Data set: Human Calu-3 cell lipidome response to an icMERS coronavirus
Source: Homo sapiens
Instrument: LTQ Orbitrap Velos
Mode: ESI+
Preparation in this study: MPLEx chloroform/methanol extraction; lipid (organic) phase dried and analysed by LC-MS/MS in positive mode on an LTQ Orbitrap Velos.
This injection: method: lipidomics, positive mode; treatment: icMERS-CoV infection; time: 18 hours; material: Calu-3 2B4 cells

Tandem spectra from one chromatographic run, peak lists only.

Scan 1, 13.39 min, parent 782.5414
+++ (over 25%): 296.2161
++ (5 to 25%): 764.5262 / 279.1855 / 487.2723 / 278.2691 / 726.6047
+ (up to 5%): 485.3245 / 243.1502

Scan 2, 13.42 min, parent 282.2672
+++ (over 25%): 265.2386 / 247.2286 / 264.2419 / 114.0913 / 245.8603 / 104.0876 / 137.1293
++ (5 to 25%): 165.9650 / 105.9313 / 149.1356

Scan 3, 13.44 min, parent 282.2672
+++ (over 25%): 265.2216 / 247.2436 / 264.2504
++ (5 to 25%): 246.2237
+ (up to 5%): 245.2780 / 165.1947 / 219.2714 / 170.1175 / 167.1359 / 166.1175 / 222.1607

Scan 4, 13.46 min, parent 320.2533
+++ (over 25%): 320.2514 / 264.0100 / 263.0074
+ (up to 5%): 302.2348 / 303.2982 / 301.2881

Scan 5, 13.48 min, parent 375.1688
+++ (over 25%): 319.1083 / 375.1709 / 263.0460

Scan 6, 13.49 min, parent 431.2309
+++ (over 25%): 319.1081 / 375.1706 / 263.0458

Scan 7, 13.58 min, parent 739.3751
+++ (over 25%): 545.4202 / 531.3539 / 721.5368 / 722.4843
++ (5 to 25%): 442.2045 / 253.1408 / 645.5330 / 639.5636 / 703.4728 / 695.3679 / 195.0247 / 664.4549 / 340.3688 / 459.5236 / 626.9987 / 252.3001 / 681.3683 / 666.2539 / 700.7400 / 571.9507 / 704.4798 / 684.4330 / 637.3551 / 683.5215 / 567.5455
+ (up to 5%): 294.9921 / 457.2814 / 532.3387

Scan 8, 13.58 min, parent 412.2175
+++ (over 25%): 355.1487 / 356.1567 / 412.2190
++ (5 to 25%): 313.1512
+ (up to 5%): 369.2135 / 257.0887 / 328.1617

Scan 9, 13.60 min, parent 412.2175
+++ (over 25%): 356.1639 / 355.1742
++ (5 to 25%): 369.2388 / 313.1311
+ (up to 5%): 357.1611 / 394.4092

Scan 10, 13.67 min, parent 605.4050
+++ (over 25%): 547.3937
++ (5 to 25%): 546.4451 / 509.4043
+ (up to 5%): 587.4382 / 265.2430 / 545.3430

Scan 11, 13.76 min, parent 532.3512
+++ (over 25%): 376.1739 / 375.1705 / 432.2359
++ (5 to 25%): 320.1115 / 319.1080 / 431.2332 / 488.2990
+ (up to 5%): 195.0023 / 320.2554

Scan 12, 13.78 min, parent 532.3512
+++ (over 25%): 488.3235
++ (5 to 25%): 432.2747 / 487.5265 / 431.2512 / 516.3793
+ (up to 5%): 515.4414

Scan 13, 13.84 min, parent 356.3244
+++ (over 25%): 338.2117 / 234.2337 / 313.2050 / 339.2715 / 284.2583
++ (5 to 25%): 320.3505 / 283.2809 / 300.2502 / 298.2749 / 233.1802 / 299.1821 / 272.1703 / 295.3637 / 294.2808 / 301.2176 / 258.2520 / 321.3722 / 296.1909 / 261.2737
+ (up to 5%): 168.0953 / 105.0412 / 269.2656 / 314.3297 / 310.2726 / 346.9369 / 302.1585 / 257.1790 / 143.0264

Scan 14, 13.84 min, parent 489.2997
+++ (over 25%): 377.1766 / 376.1741 / 433.2395
++ (5 to 25%): 375.1716 / 432.2354 / 321.1143 / 320.1103
+ (up to 5%): 377.2513 / 278.1715

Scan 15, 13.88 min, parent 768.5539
+++ (over 25%): 376.1739 / 375.1705 / 377.1766 / 320.1113 / 319.1079
++ (5 to 25%): 321.1137 / 432.2367 / 433.2387
+ (up to 5%): 263.0456 / 431.2328 / 264.0496

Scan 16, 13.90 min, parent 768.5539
+++ (over 25%): 488.3206 / 489.3240 / 487.2878 / 432.2539
++ (5 to 25%): 433.2465 / 431.2227 / 376.1752
+ (up to 5%): 375.1729 / 281.2057 / 377.1983 / 280.2511

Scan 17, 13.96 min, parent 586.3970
+++ (over 25%): 569.4628 / 568.4973 / 487.2769 / 194.9668 / 526.3158
++ (5 to 25%): 392.2512 / 474.4069 / 527.3334 / 387.2000 / 571.5519 / 415.3073 / 531.1653 / 431.3074 / 391.1484 / 550.4148 / 530.4121 / 577.8784 / 528.3404 / 412.4942 / 504.1679 / 558.4277 / 512.3610 / 484.1874 / 263.1271 / 243.1905 / 475.3809
+ (up to 5%): 372.2054 / 551.5411

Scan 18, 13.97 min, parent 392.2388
+++ (over 25%): 308.1855 / 307.1833 / 392.2435 / 306.1799
++ (5 to 25%): 374.2428
+ (up to 5%): 290.1820 / 223.1265 / 207.1118 / 224.1115 / 222.1231 / 289.1758 / 309.1725

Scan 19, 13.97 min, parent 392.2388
+++ (over 25%): 374.2929 / 307.2098 / 308.1977 / 306.2072
++ (5 to 25%): 290.2035 / 309.1753 / 289.1593
+ (up to 5%): 364.2930 / 363.2730 / 224.1171

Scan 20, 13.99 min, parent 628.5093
+++ (over 25%): 516.4532
++ (5 to 25%): 517.4133 / 474.4468 / 489.4376 / 526.3540 / 544.3958 / 515.4119 / 543.4486
+ (up to 5%): 613.5134 / 610.5346 / 611.5411 / 377.2575 / 475.4567

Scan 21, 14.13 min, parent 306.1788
+++ (over 25%): 223.0255 / 222.0509 / 289.2121 / 288.1789
++ (5 to 25%): 271.1986 / 184.0766 / 183.0629 / 250.1029
+ (up to 5%): 191.2183 / 270.3038 / 165.1179 / 205.1035 / 287.1945 / 210.1953 / 224.0404 / 278.1636 / 236.1644 / 139.0465 / 170.1759 / 164.1783 / 196.1493 / 264.2512 / 163.1292 / 166.1100

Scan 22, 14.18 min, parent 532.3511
+++ (over 25%): 487.3495 / 515.3869 / 431.2042
++ (5 to 25%): 486.7273
+ (up to 5%): 514.4284 / 375.1678

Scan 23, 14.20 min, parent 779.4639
+++ (over 25%): 762.4545 / 761.3521 / 694.3024 / 695.2196 / 720.9972 / 719.3937 / 744.4207 / 666.5402 / 745.6794 / 681.5981
++ (5 to 25%): 738.5261 / 578.5106 / 718.7089 / 737.6371 / 678.5037 / 482.2529 / 735.0390 / 507.0275 / 748.2761 / 643.0149 / 647.2693 / 501.1684 / 532.2758 / 407.1943 / 542.5770 / 467.1973 / 644.6505 / 628.2941

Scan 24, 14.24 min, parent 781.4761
+++ (over 25%): 390.3008 / 763.4401
++ (5 to 25%): 695.6993 / 721.8041 / 661.4611 / 764.5746 / 722.7794 / 738.2175 / 699.4374 / 413.3274 / 697.1743 / 691.2242 / 723.8782 / 683.4974 / 679.8076 / 608.8963 / 575.6238
+ (up to 5%): 611.8669 / 484.1961 / 491.5076 / 721.0958 / 391.4478 / 392.3755 / 449.3408 / 339.2859 / 569.3922 / 303.3303 / 306.1715

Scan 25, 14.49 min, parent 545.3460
+++ (over 25%): 527.4174 / 528.3717 / 266.1536 / 487.4034
++ (5 to 25%): 484.1221 / 485.4080 / 460.3452 / 320.2609 / 461.1004 / 536.5799 / 469.5577 / 349.0839 / 509.2094 / 415.2997 / 441.4182 / 405.4055 / 402.4552 / 509.9597 / 473.4806 / 308.2393 / 437.3004 / 283.1683 / 371.3173 / 413.3800 / 314.1998 / 429.3100 / 353.3084 / 427.2243

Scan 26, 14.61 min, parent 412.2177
+++ (over 25%): 355.1487 / 356.1566
++ (5 to 25%): 412.2190 / 313.1512 / 257.0888 / 298.0785
+ (up to 5%): 271.0918 / 328.1620

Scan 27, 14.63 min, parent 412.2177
+++ (over 25%): 356.1650 / 355.2017
++ (5 to 25%): 369.2034 / 412.2231 / 313.1515

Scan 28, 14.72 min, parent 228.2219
+++ (over 25%): 211.1123 / 193.0964
++ (5 to 25%): 210.2101 / 191.1937 / 192.2307
+ (up to 5%): 157.1161 / 158.0235 / 156.1132 / 125.0403 / 129.0345 / 96.0073

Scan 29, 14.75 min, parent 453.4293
+++ (over 25%): 227.1396 / 228.1344 / 226.1207
++ (5 to 25%): 435.3555 / 393.2448 / 436.3184
+ (up to 5%): 210.1683 / 312.3006 / 395.2671 / 321.3387 / 209.1234 / 379.3589 / 417.4362 / 372.2246 / 368.7838

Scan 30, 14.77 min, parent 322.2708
+++ (over 25%): 322.2695 / 321.2596
++ (5 to 25%): 321.2322
+ (up to 5%): 321.1431 / 321.1964 / 322.1907 / 321.3524 / 321.1097 / 322.3308 / 322.3460 / 321.3344 / 321.1597 / 322.3643 / 322.3823 / 321.3691 / 321.1248 / 321.0739 / 321.3868 / 321.0910 / 321.0391 / 322.3988 / 321.3154

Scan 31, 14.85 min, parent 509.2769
+++ (over 25%): 453.3086 / 491.3073 / 284.2077 / 454.2829
++ (5 to 25%): 449.3379 / 451.4472 / 492.3440 / 421.4427 / 424.0984 / 473.4734 / 395.7088
+ (up to 5%): 396.4738 / 337.2260 / 465.3395 / 378.3762 / 433.3990 / 462.5183 / 283.2181 / 461.4306 / 393.3460

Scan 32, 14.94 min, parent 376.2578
+++ (over 25%): 320.1501
++ (5 to 25%): 358.3180 / 319.1660 / 293.1747 / 302.3141 / 359.3535
+ (up to 5%): 321.2379 / 294.2718 / 264.1213 / 303.2421 / 209.1183

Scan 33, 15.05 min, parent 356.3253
+++ (over 25%): 320.2547
++ (5 to 25%): 227.1276 / 271.1824
+ (up to 5%): 318.2393 / 338.3023

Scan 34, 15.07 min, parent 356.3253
+++ (over 25%): 320.3052
++ (5 to 25%): 338.3202 / 339.3071 / 227.1238 / 300.3111 / 271.2871
+ (up to 5%): 318.3799 / 269.0179

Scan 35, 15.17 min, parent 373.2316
+++ (over 25%): 373.2309 / 166.9883 / 355.2367
++ (5 to 25%): 313.2832 / 354.4220 / 345.3300 / 337.2548 / 357.0741 / 229.1589 / 356.3204
+ (up to 5%): 148.8888 / 317.2110 / 299.2518 / 289.1490 / 261.2796 / 284.2910 / 283.3023 / 168.0251 / 331.1959 / 341.1882 / 251.1217 / 260.2238 / 328.9645 / 303.2126 / 123.0608 / 187.0347 / 301.1879 / 287.1381

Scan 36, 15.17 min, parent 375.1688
+++ (over 25%): 319.1079 / 263.0456 / 375.1702
+ (up to 5%): 255.2305 / 167.1035

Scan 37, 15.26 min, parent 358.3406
+++ (over 25%): 320.2547
++ (5 to 25%): 245.1892 / 322.2613
+ (up to 5%): 302.1848

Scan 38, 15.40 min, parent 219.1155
+++ (over 25%): 91.0645 / 141.0329 / 201.1510 / 135.0337 / 163.1679 / 149.1036 / 173.2029 / 158.9793
++ (5 to 25%): 161.2096 / 177.1418 / 121.0954 / 109.0474 / 178.0808 / 131.0585 / 123.1646 / 137.1145 / 147.0757 / 191.0575 / 175.1755 / 145.0338
+ (up to 5%): 158.1044 / 119.1212 / 93.0519 / 202.1745 / 159.8430 / 109.9911 / 95.0847 / 162.1726

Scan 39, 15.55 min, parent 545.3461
+++ (over 25%): 184.0726
++ (5 to 25%): 185.0763 / 545.3484 / 266.1349
+ (up to 5%): 286.3075 / 497.5896 / 130.1108 / 370.6587 / 284.0906 / 124.0651 / 457.2415 / 143.9431 / 170.8873 / 375.1509

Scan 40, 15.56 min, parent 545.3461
+++ (over 25%): 184.0098 / 527.4075 / 526.4830
++ (5 to 25%): 185.0485 / 266.2448 / 528.4934 / 318.3509 / 485.4475 / 460.3687 / 486.4062 / 487.4396 / 447.3035
+ (up to 5%): 489.3130 / 509.5100 / 484.4897 / 334.2211 / 462.4653 / 471.3036 / 518.9609 / 388.2963 / 146.9076 / 482.5594 / 483.4883 / 307.3038 / 241.1801 / 249.2428 / 246.0859 / 320.2963

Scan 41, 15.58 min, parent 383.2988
+++ (over 25%): 365.2294 / 261.1021 / 323.2448 / 325.2337
++ (5 to 25%): 309.2111 / 251.2098 / 327.1691 / 320.2945 / 366.3250 / 311.1686 / 149.0461 / 347.3025 / 295.2570 / 267.2812 / 337.2716 / 247.1793 / 212.1972 / 305.2432 / 243.1316 / 355.2458 / 341.3527
+ (up to 5%): 293.3323 / 217.2209 / 263.1477 / 271.2038 / 294.3352 / 171.1307 / 191.1634

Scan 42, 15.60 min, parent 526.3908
+++ (over 25%): 509.4147 / 385.2869
++ (5 to 25%): 227.1429 / 508.5255

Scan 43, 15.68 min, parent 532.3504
+++ (over 25%): 375.1705 / 431.2325 / 487.2951
++ (5 to 25%): 532.3508
+ (up to 5%): 319.1079

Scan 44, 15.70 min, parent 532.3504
+++ (over 25%): 487.2815 / 431.2229

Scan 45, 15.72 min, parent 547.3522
+++ (over 25%): 530.3869
++ (5 to 25%): 487.2528 / 529.3596 / 505.3109
+ (up to 5%): 489.4053 / 207.8684 / 511.3944 / 488.3250 / 404.4176

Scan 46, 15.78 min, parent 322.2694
+++ (over 25%): 305.2348 / 304.2077 / 303.2177
++ (5 to 25%): 287.2539 / 198.1680 / 235.2573 / 266.2140 / 285.2339 / 238.1548 / 109.1343 / 137.0836 / 151.0936 / 193.1532 / 165.0460 / 286.2517 / 261.2527 / 123.0283 / 179.0242
+ (up to 5%): 236.2141 / 177.1127 / 219.1874 / 139.1155 / 156.0060 / 265.0667 / 292.2086 / 178.1444 / 262.2527 / 164.1552

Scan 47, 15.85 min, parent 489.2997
+++ (over 25%): 377.1762 / 376.1739 / 433.2406
++ (5 to 25%): 210.1091 / 415.2018 / 375.1697 / 432.2363 / 321.1143 / 320.1117 / 471.2653
+ (up to 5%): 359.1391 / 319.1068 / 283.1064

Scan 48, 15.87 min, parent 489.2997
+++ (over 25%): 433.2581 / 432.3150
++ (5 to 25%): 471.3268 / 377.2286 / 376.1975
+ (up to 5%): 431.3377

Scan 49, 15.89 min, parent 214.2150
+++ (over 25%): 88.0619 / 197.1595 / 158.1053 / 116.0714 / 196.1996 / 130.0923 / 179.1234
++ (5 to 25%): 161.1885 / 178.2323 / 157.1102 / 74.0812 / 83.0847 / 114.1235 / 156.0771 / 172.0343 / 155.0897 / 138.0887 / 111.0233 / 100.1309 / 86.1120 / 56.9353 / 121.0509
+ (up to 5%): 197.8840 / 135.1291 / 168.0799 / 59.9978 / 109.0740 / 186.2406

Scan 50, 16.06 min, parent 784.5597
+++ (over 25%): 298.2331 / 766.5068 / 728.5540
++ (5 to 25%): 487.2612 / 280.2201 / 281.1804 / 263.1870
+ (up to 5%): 245.2302 / 431.2206

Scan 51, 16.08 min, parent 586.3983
+++ (over 25%): 487.3264 / 526.3026 / 568.5299
++ (5 to 25%): 545.3337 / 569.6035 / 525.3936 / 431.2457 / 544.4062 / 530.2175 / 527.3524 / 567.3885
+ (up to 5%): 571.4819 / 563.3282 / 550.4992 / 502.3384 / 528.3567 / 551.4695 / 512.2482 / 486.2172 / 372.4276 / 415.0287 / 488.4705
